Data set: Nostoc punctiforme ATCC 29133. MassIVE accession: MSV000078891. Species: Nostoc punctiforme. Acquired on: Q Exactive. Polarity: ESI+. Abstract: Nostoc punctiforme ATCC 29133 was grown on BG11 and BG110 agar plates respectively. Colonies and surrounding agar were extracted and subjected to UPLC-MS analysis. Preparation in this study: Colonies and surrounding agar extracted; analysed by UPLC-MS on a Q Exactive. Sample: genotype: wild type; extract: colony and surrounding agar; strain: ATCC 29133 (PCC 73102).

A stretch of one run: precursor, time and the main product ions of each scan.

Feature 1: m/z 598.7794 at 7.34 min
• [84.0813, 4]
• [86.0971, 6]
• [102.0917, 12]
• [136.0758, 100]
• [137.0794, 5]
• [141.0668, 3]
• [154.1109, 3]
• [165.0548, 6]
• [182.0815, 16]
• [216.1221, 3]
• [343.3608, 3]
• [345.1447, 14]
• [367.1972, 13]
• [468.2455, 37]
• [485.3585, 19]

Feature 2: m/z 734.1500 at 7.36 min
• [70.0661, 3]
• [74.9563, 2]
• [86.0974, 4]
• [129.1029, 6]
• [136.0623, 17]
• [145.0442, 3]
• [157.0439, 3]
• [163.1951, 3]
• [205.0473, 5]
• [259.1552, 2]
• [307.1146, 100]
• [308.1184, 15]
• [348.0722, 19]
• [412.3547, 3]
• [508.1608, 3]
• [711.8821, 3]

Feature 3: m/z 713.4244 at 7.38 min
• [84.0817, 4]
• [92.0402, 4]
• [123.1172, 17]
• [216.1232, 100]
• [217.1268, 8]
• [285.1810, 3]
• [298.2015, 34]
• [299.2045, 3]
• [499.3020, 16]
• [500.3033, 3]
• [530.8093, 2]
• [713.4218, 21]

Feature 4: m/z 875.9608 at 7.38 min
• [143.1180, 36]
• [171.1127, 33]
• [229.1181, 10]
• [254.1506, 11]
• [257.1247, 13]
• [282.1465, 12]
• [286.1386, 24]
• [300.1552, 13]
• [481.3168, 22]
• [504.2659, 25]
• [504.7685, 21]
• [509.3082, 61]
• [511.7527, 11]
• [540.2662, 31]
• [588.2997, 12]
• [596.8093, 11]
• [623.8162, 28]
• [632.3258, 100]
• [632.8281, 80]
• [633.3288, 24]
• [694.3931, 19]
• [823.4160, 12]

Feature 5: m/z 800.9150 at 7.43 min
• [175.1196, 27]
• [185.0925, 54]
• [199.1075, 13]
• [213.0875, 25]
• [231.0975, 17]
• [296.1243, 77]
• [303.1783, 25]
• [314.1343, 55]
• [399.2352, 13]
• [416.2612, 67]
• [425.1666, 60]
• [443.1796, 60]
• [514.2148, 73]
• [531.2914, 96]
• [597.2480, 19]
• [615.2656, 22]
• [644.3705, 100]
• [645.3735, 20]
• [692.2426, 13]
• [698.2977, 14]
• [757.4622, 79]
• [758.4474, 16]

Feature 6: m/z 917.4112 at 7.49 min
• [254.1612, 4]
• [365.1933, 4]
• [382.2204, 3]
• [667.3892, 100]
• [668.3924, 57]
• [669.3966, 14]
• [778.4213, 4]
• [795.4538, 6]
• [796.4519, 4]
• [836.3655, 3]

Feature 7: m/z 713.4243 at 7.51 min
• [84.0815, 5]
• [123.1173, 12]
• [159.0654, 3]
• [166.1594, 5]
• [216.1234, 100]
• [217.1266, 9]
• [242.1388, 4]
• [285.1809, 2]
• [298.2015, 27]
• [299.2045, 4]
• [499.3017, 14]
• [500.3061, 4]
• [713.4218, 19]

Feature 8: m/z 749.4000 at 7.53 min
• [59.9011, 2]
• [70.0658, 3]
• [72.0814, 3]
• [80.0756, 3]
• [84.0816, 5]
• [86.0972, 4]
• [123.1171, 11]
• [166.1593, 4]
• [167.9656, 2]
• [178.7945, 2]
• [216.1233, 100]
• [217.1272, 4]
• [298.2010, 47]
• [299.2055, 5]
• [372.7990, 3]
• [399.9995, 3]
• [499.3007, 27]
• [500.3027, 5]
• [549.8525, 4]
• [713.4222, 69]
• [714.4272, 33]

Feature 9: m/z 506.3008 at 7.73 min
• [86.0971, 2]
• [89.0605, 2]
• [95.0167, 19]
• [121.0322, 9]
• [145.0683, 23]
• [147.0474, 100]
• [148.0485, 6]
• [165.0580, 23]
• [189.0939, 14]
• [191.0737, 35]
• [192.0756, 2]
• [235.1002, 6]
• [288.1808, 2]

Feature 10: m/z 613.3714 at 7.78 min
• [100.0762, 5]
• [123.1172, 2]
• [198.1491, 100]
• [199.1527, 9]
• [216.1232, 20]

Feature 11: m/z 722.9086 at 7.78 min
• [120.0812, 2]
• [129.1028, 2]
• [136.0765, 2]
• [155.0820, 4]
• [169.1339, 2]
• [173.1283, 5]
• [183.1501, 3]
• [215.1393, 100]
• [216.1431, 12]
• [226.1205, 3]
• [227.1027, 8]
• [273.3304, 2]
• [327.1665, 3]
• [337.2229, 14]
• [365.2179, 10]
• [366.2239, 3]
• [423.2288, 2]
• [440.2498, 7]
• [441.2348, 12]
• [498.6575, 3]
• [590.3271, 3]
• [591.3260, 3]

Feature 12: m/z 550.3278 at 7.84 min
• [86.0971, 3]
• [87.0445, 2]
• [89.0606, 3]
• [92.0409, 7]
• [95.0166, 19]
• [117.0914, 3]
• [121.0321, 9]
• [133.0859, 2]
• [145.0682, 23]
• [147.0474, 100]
• [148.0496, 7]
• [165.0579, 23]
• [189.0937, 15]
• [191.0735, 38]
• [192.0760, 2]
• [235.1010, 11]
• [529.1276, 2]

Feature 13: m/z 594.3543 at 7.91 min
• [70.0658, 3]
• [72.0814, 4]
• [86.0970, 4]
• [89.0604, 6]
• [95.0164, 25]
• [117.0915, 2]
• [121.0320, 12]
• [133.0863, 4]
• [145.0681, 27]
• [147.0473, 100]
• [148.0494, 3]
• [165.0580, 24]
• [187.1078, 3]
• [189.0942, 14]
• [191.0739, 44]
• [192.0781, 3]
• [235.1001, 10]
• [312.9139, 2]
• [323.0993, 2]
• [331.7465, 2]
• [350.7203, 3]
• [539.5405, 3]

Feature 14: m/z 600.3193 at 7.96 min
• [210.1103, 15]
• [226.0759, 2]
• [244.0856, 8]
• [262.0969, 3]
• [413.1960, 100]
• [414.1992, 19]

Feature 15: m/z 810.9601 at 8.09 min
• [185.1291, 17]
• [242.1496, 13]
• [313.1877, 40]
• [327.2393, 13]
• [355.2353, 62]
• [398.2756, 17]
• [423.2955, 16]
• [426.2708, 88]
• [468.3185, 16]
• [494.3336, 13]
• [497.3103, 100]
• [539.3577, 55]
• [574.2581, 16]
• [582.3961, 15]
• [610.3928, 100]
• [611.3969, 38]
• [681.3331, 15]
• [695.3463, 29]
• [723.4721, 32]
• [735.3482, 16]
• [752.3698, 46]
• [753.3736, 14]

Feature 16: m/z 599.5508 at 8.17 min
• [61.9480, 5]
• [64.9117, 5]
• [86.0973, 12]
• [165.1278, 12]
• [375.3713, 8]
• [599.5481, 100]

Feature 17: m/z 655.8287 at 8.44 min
• [92.0482, 5]
• [116.0710, 10]
• [128.1071, 9]
• [181.0972, 8]
• [209.0925, 11]
• [225.1244, 5]
• [231.0975, 11]
• [243.1703, 100]
• [244.1730, 12]
• [336.1917, 9]
• [340.1859, 33]
• [409.2458, 26]
• [463.1760, 8]
• [467.2866, 11]
• [522.2476, 8]
• [547.2784, 13]
• [547.7826, 5]
• [582.3478, 9]
• [598.2463, 11]
• [626.2396, 20]
• [627.2442, 8]
• [642.2314, 5]

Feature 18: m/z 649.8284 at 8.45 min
• [116.0713, 10]
• [128.1072, 5]
• [136.0761, 10]
• [181.0973, 9]
• [209.0923, 15]
• [243.1705, 100]
• [244.1735, 12]
• [250.1547, 7]
• [336.1930, 6]
• [340.1862, 45]
• [341.1908, 8]
• [409.2440, 24]
• [467.2868, 13]
• [475.7258, 5]
• [510.2480, 12]
• [541.2753, 11]
• [541.7811, 8]
• [582.3498, 6]
• [583.3564, 6]
• [617.2589, 9]
• [645.3176, 51]
• [646.3189, 17]

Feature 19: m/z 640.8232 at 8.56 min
• [116.0710, 40]
• [128.1072, 66]
• [136.0759, 36]
• [156.1023, 14]
• [186.1062, 21]
• [250.1189, 17]
• [285.1557, 68]
• [337.6880, 31]
• [338.1889, 12]
• [339.1847, 100]
• [340.1879, 28]
• [395.2204, 48]
• [395.7218, 21]
• [403.1983, 13]
• [417.2144, 16]
• [420.2241, 47]
• [432.2406, 14]
• [448.2185, 27]
• [450.2535, 45]
• [547.2693, 37]
• [616.3254, 24]
• [634.3364, 20]

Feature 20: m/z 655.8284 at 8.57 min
• [116.0710, 9]
• [128.1072, 7]
• [136.0757, 13]
• [181.0970, 12]
• [209.0923, 16]
• [243.1704, 100]
• [244.1738, 14]
• [250.1550, 9]
• [308.1965, 6]
• [336.1915, 8]
• [340.1865, 52]
• [341.1897, 10]
• [409.2447, 28]
• [463.1764, 7]
• [467.2868, 18]
• [467.7355, 6]
• [522.2499, 13]
• [547.2790, 8]
• [547.7804, 7]
• [566.2387, 7]
• [569.2737, 8]
• [582.3488, 12]

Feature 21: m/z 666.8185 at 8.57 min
• [120.0810, 4]
• [128.1082, 3]
• [133.0860, 11]
• [195.0376, 3]
• [376.1850, 10]
• [400.1261, 3]
• [408.1408, 3]
• [411.6797, 5]
• [425.2356, 3]
• [489.2674, 64]
• [490.2721, 18]
• [588.2785, 14]
• [588.7785, 5]
• [615.2830, 4]
• [633.1814, 4]
• [644.7183, 5]
• [644.8222, 100]
• [645.3236, 96]
• [645.8257, 46]
• [646.3286, 6]

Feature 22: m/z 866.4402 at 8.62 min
• [120.0809, 37]
• [129.1025, 26]
• [136.0755, 8]
• [232.1413, 7]
• [328.1159, 7]
• [391.2000, 7]
• [413.1773, 10]
• [689.6090, 11]
• [750.3452, 8]
• [768.4072, 9]
• [774.0905, 8]
• [779.4078, 27]
• [779.9044, 41]
• [793.4116, 11]
• [793.9019, 10]
• [806.6164, 8]
• [815.4088, 8]
• [820.4294, 9]
• [828.9155, 9]
• [852.4365, 9]
• [857.9348, 11]
• [866.4352, 100]

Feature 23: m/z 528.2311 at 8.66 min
• [55.0187, 6]
• [86.0354, 28]
• [86.0969, 3]
• [113.0601, 100]
• [114.0638, 3]
• [197.0560, 34]
• [237.0619, 8]
• [247.1531, 6]
• [255.0973, 16]
• [266.1866, 3]
• [339.2892, 12]
• [443.1998, 6]
• [528.2383, 5]

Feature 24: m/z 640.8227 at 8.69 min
• [116.0710, 36]
• [128.1073, 67]
• [136.0759, 39]
• [186.1060, 22]
• [234.1130, 12]
• [280.1113, 14]
• [285.1557, 66]
• [286.1592, 13]
• [337.6875, 25]
• [338.1895, 15]
• [339.1851, 100]
• [340.1876, 23]
• [395.2205, 42]
• [395.7220, 17]
• [417.2123, 22]
• [420.2247, 36]
• [432.2431, 14]
• [448.2179, 29]
• [450.2542, 37]
• [547.2701, 39]
• [616.3306, 29]
• [634.3352, 18]

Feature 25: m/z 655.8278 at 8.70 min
• [110.0719, 4]
• [116.0709, 7]
• [120.0809, 4]
• [128.1074, 7]
• [136.0754, 7]
• [181.0977, 8]
• [209.0918, 13]
• [243.1703, 100]
• [244.1737, 7]
• [250.1553, 5]
• [340.1872, 40]
• [409.2411, 23]
• [434.1515, 5]
• [459.2216, 5]
• [463.1718, 4]
• [467.2858, 17]
• [468.2896, 5]
• [523.2319, 25]
• [524.2366, 6]
• [547.2820, 8]
• [547.7749, 6]
• [582.3438, 8]

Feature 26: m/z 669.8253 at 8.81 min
• [116.0710, 15]
• [128.1069, 18]
• [130.0864, 5]
• [136.0760, 22]
• [156.1020, 6]
• [181.0971, 4]
• [209.0922, 8]
• [225.1212, 5]
• [243.1701, 100]
• [244.1735, 8]
• [254.9479, 4]
• [336.1918, 5]
• [340.1871, 38]
• [341.1902, 7]
• [409.2451, 25]
• [467.2868, 14]
• [550.2398, 5]
• [582.3517, 13]
• [585.2609, 7]
• [599.2825, 4]
• [609.2610, 15]
• [627.2734, 19]

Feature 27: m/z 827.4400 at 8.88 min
• [120.0812, 17]
• [129.1025, 16]
• [136.0758, 9]
• [217.1343, 62]
• [237.1245, 12]
• [242.1479, 8]
• [243.1458, 18]
• [245.1290, 44]
• [282.1773, 8]
• [334.1765, 100]
• [335.1792, 11]
• [336.1097, 8]
• [338.2205, 11]
• [356.2288, 44]
• [385.3313, 8]
• [406.2840, 9]
• [422.6529, 9]
• [469.3118, 20]
• [680.8796, 9]
• [757.4589, 14]
• [809.4413, 11]
• [816.3569, 16]

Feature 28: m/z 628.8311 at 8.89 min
• [89.0610, 4]
• [92.0488, 5]
• [97.9536, 3]
• [116.0709, 4]
• [128.1074, 34]
• [130.0865, 100]
• [131.0899, 4]
• [133.0862, 6]
• [136.0762, 22]
• [156.1015, 20]
• [197.1649, 4]
• [206.0574, 3]
• [243.1714, 4]
• [331.2251, 3]
• [377.0479, 3]
• [464.2308, 3]
• [467.2888, 3]
• [468.2463, 3]
• [468.8807, 3]
• [571.6967, 3]
• [603.3113, 6]

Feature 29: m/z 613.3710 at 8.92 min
• [86.0972, 4]
• [89.0606, 4]
• [102.0919, 100]
• [103.0951, 8]
• [123.1171, 4]
• [128.1074, 5]
• [180.1384, 2]
• [184.1699, 5]
• [216.1229, 17]
• [298.2010, 3]
• [306.9617, 3]
• [312.1804, 48]
• [313.1832, 11]
• [408.8532, 2]
• [430.2069, 12]
• [462.2256, 3]
• [481.3283, 5]
• [613.3702, 54]

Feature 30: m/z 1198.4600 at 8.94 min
• [86.0971, 33]
• [155.0814, 9]
• [169.1336, 11]
• [183.1497, 13]
• [198.1236, 6]
• [215.1391, 100]
• [226.1187, 55]
• [227.1028, 22]
• [252.1344, 11]
• [309.1555, 44]
• [323.1698, 13]
• [323.2073, 8]
• [327.1672, 14]
• [337.2238, 14]
• [339.2044, 14]
• [351.2037, 10]
• [365.2192, 11]
• [408.2649, 8]
• [436.2559, 15]
• [441.2375, 17]
• [452.2096, 9]
• [565.2971, 9]
